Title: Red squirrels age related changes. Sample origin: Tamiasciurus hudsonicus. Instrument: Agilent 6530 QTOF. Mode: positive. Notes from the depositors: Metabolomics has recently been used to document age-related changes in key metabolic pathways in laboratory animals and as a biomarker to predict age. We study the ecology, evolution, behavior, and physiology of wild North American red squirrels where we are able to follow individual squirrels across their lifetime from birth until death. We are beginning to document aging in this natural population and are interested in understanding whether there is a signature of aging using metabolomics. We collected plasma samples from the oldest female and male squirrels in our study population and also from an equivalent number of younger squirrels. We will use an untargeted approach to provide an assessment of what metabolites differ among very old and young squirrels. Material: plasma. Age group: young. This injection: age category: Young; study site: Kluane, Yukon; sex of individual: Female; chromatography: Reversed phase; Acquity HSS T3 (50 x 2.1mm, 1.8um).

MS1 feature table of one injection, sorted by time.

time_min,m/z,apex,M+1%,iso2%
1.80,189.007,2.7e3,-,-
1.82,154.065,6.3e3,19,11
1.83,136.046,4.6e3,-,-
1.83,221.092,6.1e3,16,57
1.83,203.079,3.8e3,-,-
1.86,443.128,3.5e3,-,-
1.88,152.057,1.1e4,-,-
1.88,307.044,2.8e3,-,-
1.88,294.155,3.0e3,24,-
1.91,211.087,3.7e3,-,-
1.93,58.066,4.8e3,-,-
1.93,145.034,4.6e3,-,-
1.93,194.117,3.0e3,20,-
2.02,262.165,1.5e4,14,-
2.03,181.094,2.9e3,-,-
2.03,159.113,2.8e3,-,-
2.03,142.965,2.8e3,-,-
2.05,212.092,4.8e3,15,-
2.08,126.974,3.1e3,-,-
2.09,97.969,3.2e3,-,-
2.10,144.066,3.4e3,-,-
2.12,189.104,1.0e4,14,-
2.13,139.037,6.5e3,-,-
2.14,169.047,1.7e4,10,-
2.14,182.985,4.8e3,-,-
2.15,147.072,2.8e3,-,-
2.15,142.965,2.8e3,-,-
2.23,193.066,5.1e3,-,-
2.26,289.090,4.0e3,15,-
2.29,172.977,8.1e3,-,-
2.30,322.123,6.0e3,19,9
2.30,101.060,3.3e3,-,-
2.33,151.095,4.2e3,-,-
2.36,153.043,4.3e3,-,-
2.37,285.084,3.6e3,15,-
2.42,247.129,6.9e3,14,-
2.44,125.986,1.6e4,-,-
2.44,158.003,4.3e3,-,-
2.50,132.068,4.9e3,-,-
2.53,118.054,4.4e3,-,-
2.54,247.094,9.9e3,-,-
2.55,210.016,3.0e3,-,-
2.56,402.129,2.8e3,-,-
2.57,103.023,6.5e3,-,-
2.57,146.083,6.2e3,16,-
2.57,84.930,5.2e3,-,-
2.58,131.016,1.7e4,11,-
2.58,374.095,3.4e3,-,-
2.58,298.082,2.6e3,-,-
2.59,239.047,6.5e3,17,-
2.59,237.052,2.9e3,-,-
2.68,142.965,3.0e3,-,-
2.69,132.101,4.4e3,-,-
2.71,118.086,5.4e3,-,-
2.71,97.969,3.0e3,-,-
2.74,202.142,6.0e3,20,-
2.74,230.096,3.2e3,-,-
2.77,203.078,2.9e3,-,-
2.78,158.003,4.5e3,-,-
2.79,225.045,4.8e3,-,-
2.82,247.143,3.6e3,-,-
2.84,366.125,4.4e3,22,-
2.88,132.001,2.6e3,-,-
2.89,207.032,4.4e3,-,-
2.89,250.093,3.3e3,-,-
2.89,225.044,8.1e3,12,8
2.89,135.012,4.1e3,-,-
2.90,242.070,4.0e3,-,-
2.99,207.088,7.7e3,19,-
2.99,203.075,2.7e3,-,-
3.00,127.075,2.7e3,-,-
3.01,185.078,5.9e3,-,-
3.08,141.052,3.5e3,-,-
3.09,202.144,1.0e4,-,-
3.09,100.112,3.5e3,-,-
3.09,146.117,9.2e3,13,-
3.15,382.180,9.3e3,24,9
3.16,191.082,5.4e3,-,-
3.17,171.063,3.4e3,-,-
3.18,158.013,4.6e3,-,-
3.22,200.071,4.9e3,-,-
3.38,129.536,3.4e3,-,-
3.39,150.052,2.6e3,15,-
3.40,216.066,4.4e3,-,-
3.44,142.965,3.2e3,-,-
3.49,261.103,5.0e3,-,-
3.52,194.117,2.8e3,-,-
3.53,157.083,8.6e3,14,-
3.56,146.117,3.9e3,-,-
3.60,203.027,3.3e3,-,-
3.62,169.047,1.2e4,-,-
3.64,111.044,4.5e3,9,-
3.64,129.054,5.9e3,-,-
3.66,217.105,1.0e4,-,-
3.66,195.122,2.7e3,-,-
3.67,131.065,4.3e3,-,-
3.67,160.091,2.9e3,-,-
3.68,144.079,7.3e3,-,-
3.68,133.080,5.3e3,-,-
3.68,143.070,4.6e3,-,-
3.68,243.054,4.0e3,22,57
3.68,433.164,3.9e3,-,-
3.68,118.076,3.9e3,-,-
3.68,431.170,3.6e3,-,-
3.68,170.058,3.2e3,-,-
3.69,159.092,1.7e4,-,-
3.69,146.061,1.5e4,-,-
3.69,132.082,9.9e3,-,-
3.69,147.060,8.8e3,11,-
3.69,145.078,4.1e3,-,-
3.69,161.086,8.4e3,-,-
3.69,130.065,6.1e3,-,-
3.70,230.082,3.5e3,-,-
3.73,382.181,3.3e3,-,-
3.75,312.132,2.9e3,-,-
3.82,304.176,1.2e4,16,-
3.84,139.073,1.7e4,9,-
3.89,153.053,2.6e3,-,-
3.93,150.091,3.9e3,-,-
3.94,118.086,4.9e3,-,-
3.94,126.978,2.8e3,-,-
4.01,258.124,2.6e3,26,-
4.02,309.060,6.1e3,-,-
4.02,158.081,5.7e3,-,-
4.04,180.063,5.3e3,-,-
4.04,83.050,3.3e3,-,-
4.08,187.087,5.5e3,-,-
4.10,309.063,1.0e4,15,-
4.18,214.051,4.4e3,-,-
4.18,192.070,4.1e3,-,-
4.19,181.083,8.8e3,14,7
4.19,247.143,3.2e3,22,-
4.23,187.094,7.0e3,-,-
4.27,236.128,5.7e3,21,-
4.38,172.977,9.2e3,-,-
4.38,220.120,3.1e3,-,-
4.39,192.066,3.0e3,-,-
4.40,196.097,1.4e4,-,-
4.41,182.985,5.2e3,-,-
4.44,261.142,2.7e3,-,-
4.47,157.083,7.2e3,-,-
4.47,205.097,6.7e3,17,-
4.48,146.063,3.0e3,-,-
4.49,226.016,2.8e3,-,-
4.49,175.034,2.7e3,-,-
4.50,225.102,8.2e3,16,-
4.51,210.044,3.6e3,-,-
4.56,298.097,1.4e4,18,-
4.56,223.065,5.6e3,-,-
4.57,245.046,1.1e4,11,-
4.58,217.098,3.9e3,17,-
4.59,198.047,2.8e3,-,-
4.70,248.118,7.0e3,-,-
4.72,155.070,2.7e3,-,-
4.73,155.068,3.3e3,-,-
4.74,169.083,5.8e3,15,-
4.78,166.050,3.6e3,-,-
4.89,210.045,4.2e3,-,-
4.89,226.017,2.7e3,-,-
4.90,175.034,2.9e3,-,-
4.93,105.034,1.4e4,8,-
4.95,261.130,1.0e4,11,-
4.95,239.061,5.5e3,-,-
4.96,130.159,5.8e3,13,-
4.96,256.084,3.3e3,-,-
4.96,239.146,3.0e3,-,-
4.99,213.074,3.4e3,-,-
5.00,366.125,4.4e3,21,11
5.04,229.064,2.7e3,-,-
5.05,183.099,3.0e3,-,-
5.08,202.097,2.7e3,-,-
5.10,110.009,3.3e3,-,-
5.10,126.976,3.9e3,-,-
5.14,277.133,6.8e3,16,-
5.15,275.139,5.7e3,-,-
5.15,116.029,2.9e3,-,-
5.18,295.130,4.6e3,-,-
5.20,197.080,3.1e3,-,-
5.22,280.155,5.6e3,24,-
5.27,259.087,7.1e3,20,-
5.35,84.960,1.1e4,-,-
5.35,265.121,4.2e3,-,-
5.40,182.994,4.2e3,-,-
5.46,318.201,6.1e3,23,-
5.47,93.055,1.2e4,7,-
5.47,273.077,3.8e3,-,-
5.47,65.047,2.8e3,-,-
5.48,206.058,5.2e3,-,-
5.48,274.083,4.9e3,-,-
5.49,138.063,1.7e4,-,-
5.50,120.054,1.7e4,-,-
5.54,182.993,4.5e3,-,-
5.57,126.986,3.4e3,-,-
5.60,159.007,2.6e3,-,-
5.62,142.972,2.7e3,-,-
5.76,409.141,1.2e4,25,7
5.76,91.057,2.9e3,-,-
5.77,116.520,9.1e3,-,-
5.77,137.034,7.3e3,-,-
5.77,232.035,5.4e3,-,-
